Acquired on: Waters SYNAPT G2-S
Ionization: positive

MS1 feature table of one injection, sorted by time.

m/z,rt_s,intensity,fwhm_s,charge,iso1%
156.076,909,3.2e2,28,-,-
181.033,914,6.7e2,176,-,-
607.467,914,6.5e2,32,-,-
659.500,914,6.4e2,15,-,-
427.388,914,6.0e2,159,-,-
184.169,914,4.9e2,65,-,-
451.361,914,4.6e2,25,-,-
824.558,914,4.1e2,69,-,-
222.169,914,4.1e2,37,-,-
708.508,914,3.6e2,33,-,-
773.583,917,6.5e2,32,-,-
752.238,917,6.3e2,25,-,-
811.589,917,5.8e2,78,-,-
217.105,917,5.8e2,37,-,-
593.447,917,5.5e2,28,-,-
652.408,917,3.7e2,32,-,-
325.212,921,7.0e2,127,-,-
236.163,921,5.2e2,65,-,-
764.210,926,6.8e2,20,-,-
139.123,926,5.2e2,89,-,-
124.087,926,4.7e2,52,-,-
790.602,926,4.1e2,24,-,-
760.587,929,6.2e2,32,-,-
839.604,934,6.1e2,29,-,-
812.614,934,5.6e2,20,-,-
811.629,934,5.1e2,25,-,-
192.888,934,5.1e2,36,-,-
239.148,934,4.7e2,37,-,-
613.189,934,4.5e2,42,-,-
194.886,934,4.4e2,28,-,-
327.077,934,4.4e2,24,-,-
283.030,934,4.3e2,24,-,-
731.530,938,6.8e2,61,-,-
487.505,938,6.6e2,49,-,-
786.610,938,6.4e2,37,-,-
343.992,938,6.0e2,20,-,-
732.545,938,5.8e2,44,-,-
176.107,938,4.1e2,49,-,-
446.119,942,7.0e2,54,-,-
224.063,942,6.6e2,152,-,-
